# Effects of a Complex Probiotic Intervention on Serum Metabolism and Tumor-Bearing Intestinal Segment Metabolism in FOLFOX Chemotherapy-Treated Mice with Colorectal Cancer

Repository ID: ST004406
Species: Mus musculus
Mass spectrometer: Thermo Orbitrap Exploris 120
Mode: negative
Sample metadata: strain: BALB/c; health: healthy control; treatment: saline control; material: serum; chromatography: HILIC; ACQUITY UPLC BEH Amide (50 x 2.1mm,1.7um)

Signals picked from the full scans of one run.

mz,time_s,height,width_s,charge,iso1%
163.006,170,7.4e4,5,-,-
155.020,170,6.0e4,3,-,-
219.006,170,5.6e4,6,-,-
297.279,170,3.9e4,25,-,-
211.000,170,1.7e6,3,-,-
201.025,170,9.8e5,35,1,13
157.025,170,1.5e5,3,-,-
115.003,170,1.4e5,13,-,-
162.022,170,1.0e5,3,-,-
114.019,170,8.1e4,5,-,-
100.040,170,7.1e4,4,-,-
179.075,170,7.0e4,4,-,-
374.990,170,6.2e4,5,-,-
314.979,170,5.6e4,5,-,-
113.035,170,5.2e4,5,-,-
79.957,171,1.2e6,2,-,-
208.984,171,3.4e5,2,-,-
191.019,171,3.0e5,13,-,-
179.107,171,2.4e5,5,-,-
223.097,171,2.2e5,3,-,-
302.072,171,7.4e4,7,-,-
269.077,171,6.5e4,6,-,-
311.167,171,5.5e4,9,-,-
90.009,171,5.3e4,14,-,-
105.037,172,3.8e5,15,-,-
225.087,172,2.8e5,3,-,-
283.067,172,1.8e5,13,-,-
181.000,172,1.7e5,9,-,-
94.980,172,1.5e5,11,-,-
387.106,172,1.3e5,5,-,-
281.066,172,1.3e5,7,-,-
335.109,172,4.5e4,5,-,-
137.035,172,1.0e6,3,-,-
521.032,172,5.1e5,3,-,-
278.980,172,4.0e5,4,-,-
646.046,172,2.8e5,3,-,-
1146.101,172,2.2e5,3,-,-
554.156,172,1.7e5,5,-,-
93.045,172,1.4e5,3,-,-
430.953,172,8.8e4,3,-,-
251.095,172,8.6e4,9,-,-
328.235,172,8.1e4,16,-,-
395.097,172,7.5e4,10,-,-
125.006,173,1.6e6,5,-,-
999.106,173,1.2e6,3,-,-
286.059,173,8.7e5,5,-,-
751.075,173,6.8e5,3,-,-
626.060,173,5.4e5,3,-,-
771.059,173,3.6e5,3,1,17
896.073,173,3.4e5,3,-,-
787.031,173,3.4e5,3,-,-
1021.086,173,2.8e5,3,-,-
235.082,173,2.8e5,4,-,-
912.044,173,2.5e5,3,-,-
1037.059,173,2.4e5,3,-,-
266.018,173,1.5e5,4,-,-
789.027,173,1.1e5,3,-,-
233.056,173,1.1e5,4,-,-
112.040,173,9.7e4,16,-,-
165.040,173,8.8e4,11,-,-
429.955,173,6.2e4,3,-,-
492.118,174,9.3e5,5,-,-
555.153,174,4.1e5,5,1,24
411.982,174,3.5e5,3,-,-
491.122,174,2.3e5,5,-,-
242.077,174,1.3e5,4,-,-
539.001,174,1.3e5,3,-,-
106.980,174,1.2e5,5,-,-
166.017,174,1.2e5,4,-,-
173.081,174,9.1e4,5,-,-
128.007,174,7.8e4,3,-,-
307.263,174,7.4e4,7,-,-
332.078,174,1.1e6,3,2,38
286.977,174,1.0e6,5,-,-
125.004,174,8.6e5,5,-,-
281.996,174,7.1e5,6,-,-
484.132,174,6.9e5,3,-,-
211.038,174,5.0e5,3,-,-
227.128,174,3.5e5,3,-,-
403.101,174,3.1e5,6,-,-
417.999,174,3.1e5,4,-,-
558.984,174,3.0e5,4,-,-
272.999,174,2.8e5,3,-,-
116.928,174,2.5e5,12,-,-
221.983,174,2.5e5,3,-,-
183.138,174,2.3e5,3,-,-
309.064,174,1.9e5,10,-,-
464.106,174,1.1e5,5,-,-
461.310,174,7.9e4,3,-,-
325.183,174,7.5e4,10,-,-
95.013,175,1.6e6,3,-,-
181.028,175,1.4e6,3,-,-
125.024,175,1.1e6,9,-,-
221.066,175,9.7e5,11,1,9
303.232,175,7.4e5,44,-,-
206.010,175,5.0e5,4,-,-
73.029,175,5.0e5,10,-,-
103.040,175,4.3e5,17,-,-
97.029,175,3.7e5,10,-,-
99.045,175,2.1e5,11,-,-
81.953,175,2.1e5,5,-,-
321.066,175,1.6e5,5,-,-
242.034,175,1.6e5,5,-,-
229.002,175,1.4e5,3,-,-
141.004,175,1.3e5,3,-,-
261.045,175,1.2e5,5,-,-
284.043,175,1.1e5,6,-,-
202.071,175,1.1e5,12,-,-
191.055,175,8.5e4,3,-,-
349.124,175,7.8e4,3,-,-
242.175,175,6.4e4,3,-,-
546.170,176,1.4e6,4,-,-
83.013,176,7.4e5,10,-,-
326.108,176,6.5e5,3,-,-
313.187,176,5.5e5,3,-,-
268.066,176,4.1e5,3,-,-
88.004,176,3.7e5,3,-,-
103.003,176,3.1e5,10,-,-
267.082,176,3.0e5,3,-,-
105.019,176,2.9e5,3,-,-
115.040,176,2.9e5,11,-,-
215.046,176,2.6e5,3,-,-
344.134,176,2.5e5,3,-,-
226.082,176,2.4e5,11,-,-
116.035,176,2.2e5,3,-,-
173.056,176,2.2e5,10,-,-
325.160,176,1.4e5,2,-,-
401.074,176,1.4e5,3,-,-
435.295,176,1.3e5,11,-,-
245.059,176,1.3e5,11,-,-
261.058,176,1.3e5,3,-,-
153.016,176,1.2e5,3,-,-
210.016,176,1.1e5,11,-,-
425.109,176,1.1e5,7,-,-
294.178,176,9.8e4,3,-,-
151.018,176,8.7e4,3,-,-
134.046,176,8.4e4,4,-,-
413.289,176,6.4e4,17,-,-
146.082,176,5.5e5,4,-,-
326.145,176,5.2e5,2,-,-
299.005,176,3.1e5,3,-,-
185.056,176,1.2e5,11,-,-
304.150,176,1.2e5,2,-,-
199.010,176,1.1e5,3,-,-
321.079,176,8.5e4,4,-,-
158.045,176,5.8e4,5,-,-
329.247,176,5.6e4,10,-,-
208.984,177,4.6e5,3,-,-
119.976,177,1.6e5,6,-,-
112.051,177,1.4e5,22,-,-
134.865,177,9.5e4,4,-,-
157.025,177,7.0e4,3,-,-
228.204,177,2.8e4,4,-,-
210.038,178,3.7e5,3,-,-
245.113,178,2.8e5,3,-,-
323.134,178,1.9e5,3,-,-
452.081,178,1.8e5,3,-,-
102.056,178,1.8e5,5,-,-
302.072,178,1.1e5,4,-,-
398.122,178,8.5e4,4,-,-
217.082,178,7.0e4,3,-,-
402.088,178,6.4e4,3,-,-
136.862,178,3.7e4,3,-,-
437.289,178,2.6e4,3,-,-
341.083,178,4.4e5,4,1,14
274.060,178,3.1e5,3,-,-
204.087,178,1.2e5,6,-,-
258.082,178,1.1e5,3,-,-
365.088,178,1.0e5,6,-,-
224.958,178,7.7e4,4,-,-
309.279,178,6.0e4,15,-,-
293.068,178,4.4e4,3,-,-
117.068,178,3.7e4,4,-,-
157.123,178,3.1e4,4,-,-
199.037,179,1.2e6,3,-,-
118.992,179,3.6e4,4,-,-
165.019,179,3.1e4,4,-,-
736.915,180,4.9e5,3,2,60
766.925,180,4.8e5,3,-,-
307.083,180,3.0e5,3,-,-
112.985,180,2.2e5,11,-,-
162.939,180,2.2e5,4,-,-
738.931,180,1.3e5,3,-,-
768.939,180,1.2e5,3,-,-
255.071,180,6.9e5,2,-,-
180.066,180,5.0e5,3,-,-
277.072,180,4.9e5,2,-,-
769.949,180,2.3e5,3,2,91
225.061,180,1.8e5,3,-,-
740.440,180,1.8e5,3,-,-
310.150,180,1.1e5,5,-,-
143.034,181,1.1e6,4,-,-
271.106,181,7.1e5,4,-,-
528.277,181,5.4e5,3,-,-
278.087,181,4.7e5,5,-,-
177.040,181,4.6e5,5,-,-
188.082,181,2.3e5,5,-,-
217.022,181,2.3e5,5,-,-
223.081,181,2.2e5,4,-,-
189.066,181,1.9e5,6,-,-
